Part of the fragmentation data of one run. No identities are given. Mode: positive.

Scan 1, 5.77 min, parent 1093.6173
199.105 6
227.102 23
229.120 6
247.128 6
344.180 100
345.182 19
472.241 9
583.323 25
584.331 10
585.321 4
638.352 8
865.489 7
926.492 52
927.500 20
928.498 8
933.533 4
1032.612 9
1033.610 5

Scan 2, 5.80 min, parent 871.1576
197.129 9
199.107 13
226.118 11
227.102 32
228.107 7
229.118 10
230.118 6
247.128 7
296.198 6
326.170 8
340.160 18
342.180 20
344.182 100
345.185 15
391.235 6
425.250 7
427.273 10
453.243 21
454.243 12
455.264 16
456.272 6
472.294 6
522.267 7
537.301 7
545.798 8
546.297 6
555.329 7
583.321 48
584.327 17
625.367 6
635.352 10
636.346 8
638.346 14
653.359 31
654.361 10
682.392 6

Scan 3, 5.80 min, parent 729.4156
120.080 18
155.118 14
195.109 17
197.132 11
199.106 44
200.138 100
201.137 9
217.138 18
227.102 59
228.135 20
229.120 22
233.165 8
245.130 16
296.200 18
308.195 14
314.185 10
326.173 12
342.179 37
344.181 76
345.183 17
358.208 8
368.205 9
427.268 12
455.262 46
456.255 13
472.292 21
472.753 9
486.266 16
537.304 20
555.326 8
583.323 82
584.324 27
594.328 10
620.341 23
638.352 36
639.355 11

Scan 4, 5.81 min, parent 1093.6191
199.108 7
227.103 20
229.116 8
247.126 6
308.201 5
326.174 5
344.181 100
345.184 24
454.226 5
455.262 9
472.241 7
472.287 6
583.323 26
584.326 10
638.357 7
865.473 10
926.496 51
927.490 22
928.500 8
1032.613 10
1033.616 4

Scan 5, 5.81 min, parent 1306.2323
226.116 5
227.102 16
229.119 10
340.160 9
342.181 7
344.180 89
345.185 16
409.245 5
427.274 5
453.243 9
454.234 6
455.223 6
455.262 9
472.242 17
522.269 5
540.280 6
555.334 5
583.325 37
584.328 16
585.321 5
635.353 10
636.342 12
638.355 6
653.359 38
654.367 19
655.366 5
682.388 6
926.495 100
927.499 59
928.505 18
929.500 5
933.550 5
1025.567 10
1026.567 7
1032.610 9
1033.610 7

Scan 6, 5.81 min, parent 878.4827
120.082 7
197.133 19
198.131 8
199.109 22
226.120 19
227.103 29
228.107 8
229.116 8
245.120 8
296.192 16
340.161 34
341.167 7
342.180 19
344.181 100
345.183 24
425.246 17
427.273 10
453.243 38
454.234 10
455.266 20
486.270 10
537.305 7
540.289 8
545.806 8
550.303 7
556.334 7
583.321 39
584.331 19
635.348 16
636.343 9
637.347 7
638.341 19
639.360 7
653.361 41
654.366 17
834.462 7

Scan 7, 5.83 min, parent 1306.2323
199.109 5
226.117 6
227.101 30
229.120 9
247.129 6
340.160 10
342.182 9
344.181 100
345.185 19
346.192 4
453.246 7
454.237 6
455.259 7
472.242 20
473.254 4
522.272 4
540.275 6
583.326 35
584.323 15
585.328 5
635.348 11
636.342 9
638.354 9
653.363 39
654.363 20
682.385 7
926.499 88
927.500 49
928.502 14
933.538 5
960.543 5
1025.559 10
1026.538 4
1032.608 6
1033.603 8
1189.642 5

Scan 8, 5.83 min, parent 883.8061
169.133 10
173.128 11
195.116 11
197.129 14
198.124 23
199.102 15
200.137 10
226.120 100
227.103 53
229.116 14
230.113 16
340.160 69
341.166 12
344.183 92
345.183 25
391.242 12
409.233 14
425.250 19
453.248 53
454.240 14
455.269 19
523.266 14
540.275 11
583.327 28
635.350 19
653.366 37
654.360 12
811.784 10
816.759 34
817.118 33
817.430 24
817.757 24
818.092 17
819.094 18
848.491 11
865.467 12

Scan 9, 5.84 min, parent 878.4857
173.135 9
183.112 8
197.135 12
199.107 14
226.119 12
227.105 33
229.117 15
230.117 7
245.120 13
296.192 13
340.162 27
342.181 19
344.181 100
345.183 19
358.213 8
391.228 7
395.256 12
409.242 12
427.263 7
453.248 30
454.246 10
455.262 26
456.269 7
486.268 11
522.259 9
523.262 8
537.308 7
545.794 9
583.326 33
584.320 11
594.359 8
635.351 12
636.349 7
638.344 23
653.358 29
654.363 12

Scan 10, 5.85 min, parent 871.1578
120.080 8
169.134 7
173.129 9
197.130 9
199.106 14
226.117 20
227.103 40
228.104 7
229.120 18
245.125 8
296.197 8
340.163 27
342.181 18
344.181 100
345.186 18
395.269 7
425.250 8
427.268 10
453.247 18
454.236 8
455.258 26
456.267 6
472.291 11
522.270 9
537.302 13
540.274 7
555.332 7
583.322 61
584.322 18
620.334 8
636.340 11
638.345 17
653.365 21
654.357 14
682.397 7
834.472 7

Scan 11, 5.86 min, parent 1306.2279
199.109 10
226.117 9
227.104 16
229.115 16
247.132 8
340.153 8
342.178 13
343.181 6
344.182 100
345.185 22
453.244 13
454.231 15
455.231 5
455.267 6
472.240 25
473.240 9
522.272 5
537.284 5
540.269 7
583.333 27
584.317 14
585.323 6
635.349 9
636.352 6
637.340 5
638.336 8
653.366 37
654.370 15
655.366 8
926.502 81
927.503 58
928.503 16
1025.575 5
1032.590 13
1033.621 8
1034.611 5

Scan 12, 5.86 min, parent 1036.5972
199.110 14
227.102 21
229.114 6
247.127 11
342.180 9
344.183 100
345.180 22
353.228 4
455.225 4
455.265 16
472.240 10
472.301 5
486.261 6
555.325 4
583.321 31
584.319 6
585.319 5
682.389 5
751.421 4
752.424 5
873.381 4
926.494 46
927.492 17
928.509 7
1025.557 4
1032.580 5
1033.619 7

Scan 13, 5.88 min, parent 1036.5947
176.043 7
197.129 13
199.105 7
227.103 21
228.110 8
229.117 19
244.098 7
245.122 12
246.111 7
247.130 7
338.140 8
344.112 7
344.178 100
344.237 10
345.180 26
407.176 7
454.221 8
472.241 21
573.350 7
583.329 18
584.321 7
585.337 9
594.371 9
630.922 7
638.291 7
650.383 8
751.442 18
752.434 9
753.434 8
888.104 7
926.497 28
927.496 31
928.532 11
1026.550 7
1032.617 9
1033.517 7

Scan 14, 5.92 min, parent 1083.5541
136.078 7
227.103 9
245.108 9
337.228 8
344.175 18
345.186 8
365.225 8
395.288 7
427.263 7
429.654 9
472.235 10
581.357 8
583.339 11
609.353 10
609.688 7
610.339 7
638.369 9
641.214 7
718.373 9
727.334 6
739.334 7
839.432 8
847.099 8
904.031 6
926.494 15
927.487 7
931.029 7
1021.304 7
1032.592 10
1033.577 7
1055.574 7
1061.759 7
1065.558 13
1068.068 9
1068.528 8
1083.546 100

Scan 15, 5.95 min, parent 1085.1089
215.136 7
227.101 9
229.119 9
252.132 8
304.004 6
320.218 6
337.225 16
342.180 12
344.182 61
345.186 10
365.217 8
455.242 7
519.289 13
537.307 8
538.305 7
555.352 6
577.298 15
581.346 9
583.330 16
584.330 8
609.352 12
632.232 6
638.341 12
719.359 9
720.350 9
775.428 6
839.437 6
848.432 8
849.465 7
868.387 6
926.491 18
927.511 15
928.498 10
933.540 6
1032.573 16
1083.544 100

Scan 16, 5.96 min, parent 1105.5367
109.085 4
167.030 4
243.117 5
251.144 4
345.188 6
365.220 5
381.250 4
409.259 5
584.324 4
590.688 6
612.585 5
638.365 4
734.927 4
803.415 4
813.693 4
824.371 4
831.986 3
843.456 4
879.689 4
908.380 4
909.127 4
915.069 4
927.472 3
948.510 4
949.826 5
951.448 4
990.975 5
991.541 3
1084.500 4
1084.559 4
1085.520 6
1086.548 5
1086.995 4
1103.030 6
1103.120 6
1105.526 100

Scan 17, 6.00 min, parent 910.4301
100.951 6
142.944 6
183.113 5
201.088 6
216.866 7
225.159 7
251.123 8
269.971 5
287.129 6
299.117 5
355.044 5
363.212 6
384.226 6
391.174 6
405.221 5
438.137 7
565.341 6
591.332 6
676.832 7
696.077 6
701.383 5
764.870 6
791.637 6
797.328 13
870.083 5
890.883 7
910.436 100

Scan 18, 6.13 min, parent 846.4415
107.082 4
119.086 100
120.090 13
129.055 11
135.081 64
136.081 10
147.066 10
281.142 36
282.141 7
415.212 97
416.214 21
437.193 39

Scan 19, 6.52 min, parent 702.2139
149.043 6
167.054 5
223.063 41
224.066 9
225.043 22
267.002 9
281.051 13
285.010 27
286.013 7
287.006 4
297.081 9
299.063 34
300.060 13
301.063 5
341.018 20
342.019 9
355.070 100
356.071 32
357.066 13
359.027 35
360.030 9
361.030 7
371.101 26
372.102 10
373.089 5
429.088 22
430.088 10
431.084 4
445.123 7

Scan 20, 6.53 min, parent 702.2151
149.045 7
167.055 5
223.065 38
224.065 7
225.043 17
266.999 14
281.052 14
285.012 22
286.010 4
287.012 4
297.083 8
299.063 41
300.063 11
301.058 6
341.018 21
342.019 5
343.014 4
355.070 100
356.073 28
357.069 14
359.029 33
360.029 8
361.029 5
371.103 19
372.104 9
373.093 6
429.089 22
430.092 9
445.118 4

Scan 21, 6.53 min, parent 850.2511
149.045 6
167.055 9
223.064 27
224.061 6
225.057 5
239.093 10
267.000 9
281.051 12
283.051 4
285.011 11
297.083 7
299.060 38
300.058 6
301.057 5
341.016 13
355.069 100
356.068 32
357.069 21
358.064 4
359.026 30
360.030 10
371.103 41
372.105 11
373.083 14
415.040 9
429.087 19
430.083 19
431.083 7
445.121 9
446.129 4

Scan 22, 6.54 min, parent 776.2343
167.058 7
223.063 25
224.066 6
225.043 12
267.002 5
281.053 15
285.011 14
286.010 4
297.085 12
299.061 32
300.062 13
301.059 5
341.020 20
355.070 100
356.070 30
357.069 13
359.031 33
360.031 10
371.101 28
372.097 9
373.088 8
374.081 4
415.036 6
417.033 5
429.090 17
430.090 12
431.085 7
445.118 9
447.098 4

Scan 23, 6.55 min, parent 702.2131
149.045 4
167.054 9
207.032 5
223.064 42
224.061 10
225.044 22
266.995 7
281.050 21
285.009 29
287.009 4
297.083 9
299.062 45
300.064 14
301.065 5
341.017 24
342.016 6
343.016 5
355.070 100
356.071 39
357.065 17
359.029 43
360.029 13
361.028 6
371.101 21
372.104 8
373.092 7
429.090 25
430.089 8
431.085 6
445.122 8
446.120 4

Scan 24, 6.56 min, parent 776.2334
167.055 9
223.064 27
224.063 8
225.044 10
267.000 4
281.051 13
285.009 13
297.084 7
299.061 36
300.062 11
301.060 4
341.018 13
342.014 6
355.071 100
356.073 24
357.069 24
359.030 31
360.031 8
361.026 6
371.103 25
372.103 14
373.092 9
415.036 4
429.089 19
430.096 6
431.083 7
445.119 9

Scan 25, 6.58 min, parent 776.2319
149.047 5
167.054 7
223.064 43
225.047 14
266.999 6
268.003 4
281.050 17
282.056 5
285.011 26
286.014 5
297.083 11
298.088 4
299.060 45
300.066 9
301.064 4
341.021 19
342.016 7
355.070 100
356.070 36
357.067 19
359.030 35
360.027 10
361.025 6
371.102 30
372.101 11
373.096 8
415.033 5
429.088 24
430.087 12
445.123 9

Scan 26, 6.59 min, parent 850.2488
167.056 7
207.032 6
221.080 7
223.065 23
224.062 5
225.042 15
267.002 19
281.051 27
282.049 9
285.008 31
286.012 6
297.082 20
299.060 44
300.066 15
301.058 6
341.018 23
342.017 15
344.014 5
346.961 5
355.011 7
355.070 100
356.072 26
357.069 21
359.029 49
360.029 7
361.024 9
371.103 46
372.103 21
373.100 8
374.078 4
415.050 5
429.088 41
430.091 15
445.122 14
446.118 7
503.105 7

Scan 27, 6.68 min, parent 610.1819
122.105 4
149.045 6
167.055 11
221.085 15
222.093 8
239.092 27
240.093 4
241.089 7
267.001 13
268.002 8
268.985 15
281.054 24
282.276 6
285.011 38
286.014 14
287.010 7
299.064 32
300.069 6
308.298 5
341.311 5
343.010 4
344.990 5
355.070 100
356.072 26
357.071 13
361.027 6
364.143 4
389.274 4
400.988 15
401.986 8
402.984 6
415.042 9
416.043 8
418.998 13
489.061 4
565.568 7

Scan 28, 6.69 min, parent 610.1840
147.065 10
149.047 18
167.054 18
221.084 17
222.084 7
223.079 7
225.047 18
230.179 8
239.095 42
240.101 16
241.102 15
267.003 7
268.991 12
281.055 15
282.285 24
283.284 7
285.010 33
286.033 9
287.011 9
287.100 7
299.067 54
300.061 21
301.059 12
310.310 16
326.965 14
344.976 12
355.072 100
356.071 55
357.062 23
359.026 15
371.099 9
400.990 18
402.982 10
415.037 14
418.997 17
420.992 12

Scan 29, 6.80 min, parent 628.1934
149.045 8
167.055 7
207.033 6
223.065 46
224.065 8
225.044 31
226.047 5
267.000 17
268.001 4
281.053 16
285.010 32
286.010 9
287.007 5
297.083 5
299.062 39
300.063 13
301.060 7
303.019 4
341.017 10
355.070 100
356.072 34
357.069 19
359.030 19
360.033 6
371.101 18
372.103 7
373.087 6
429.089 7
430.092 5

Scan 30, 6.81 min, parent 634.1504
119.085 4
153.016 5
207.037 7
223.063 9
224.060 11
225.055 16
226.040 6
227.045 7
268.007 5
282.039 6
285.009 13
286.006 8
287.003 15
287.996 5
288.020 6
289.007 6
299.065 7
300.062 9
301.056 10
302.060 15
303.056 8
344.016 9
355.071 8
356.064 25
357.068 34
358.068 20
359.066 20
361.026 10
362.027 5
363.044 5
372.096 5
373.099 7
375.077 4
431.082 5
617.143 5
634.155 100

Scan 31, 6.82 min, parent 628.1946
149.044 7
167.054 4
207.030 9
223.064 61
224.061 8
225.043 36
265.191 8
266.999 23
267.998 9
281.051 10
282.051 5
285.010 51
286.006 10
297.082 8
299.061 56
300.063 14
301.057 14
341.020 12
342.018 5
355.070 100
356.069 35
357.071 12
358.070 6
359.029 23
360.032 6
361.025 7
371.101 21
373.089 7
429.088 12

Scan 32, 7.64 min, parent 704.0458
175.042 6
185.036 5
233.118 5
269.047 7
291.959 6
296.042 5
394.873 5
442.758 6
442.834 5
444.919 7
458.966 6
471.816 5
492.894 5
501.755 7
542.281 5
644.010 100
644.982 10
645.017 18
648.943 6

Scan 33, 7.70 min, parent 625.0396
477.989 5
540.006 13
558.017 4
622.028 100
623.031 33

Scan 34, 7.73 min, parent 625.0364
477.991 6
540.006 13
558.018 5
622.029 100
623.032 33

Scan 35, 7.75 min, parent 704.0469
161.021 6
179.040 7
216.999 5
278.892 7
390.035 6
416.908 7
426.842 6
433.884 7
458.904 6
507.043 6
574.148 7
644.012 100
645.021 14
659.977 6

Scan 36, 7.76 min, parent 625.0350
477.990 6
540.007 14
558.015 4
622.030 100
623.034 29

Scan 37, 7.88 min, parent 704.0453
209.926 6
234.131 4
285.996 5
294.830 5
324.884 4
366.878 7
460.914 5
469.985 6
498.996 5
513.930 5
591.812 5
598.362 5
602.021 18
644.015 100
645.013 13

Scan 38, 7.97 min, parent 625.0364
477.990 5
540.006 14
622.028 100
623.032 33

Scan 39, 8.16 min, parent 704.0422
147.068 6
157.049 6
222.881 6
285.012 5
407.012 6
411.773 5
413.934 6
602.035 10
637.590 6
644.007 100
645.015 24
648.672 5
699.953 5

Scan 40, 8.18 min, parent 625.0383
477.989 5
540.007 12
622.029 100
623.032 36

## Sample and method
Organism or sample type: Staphylococcus aureus
Mass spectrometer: impact
Study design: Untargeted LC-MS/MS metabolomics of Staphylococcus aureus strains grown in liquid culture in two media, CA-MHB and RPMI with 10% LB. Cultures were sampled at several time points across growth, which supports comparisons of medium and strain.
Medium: RPMI + 10% LB
Method: positive polarity, MS2
Strain: TCH1516
Time: 0.5 h
Project: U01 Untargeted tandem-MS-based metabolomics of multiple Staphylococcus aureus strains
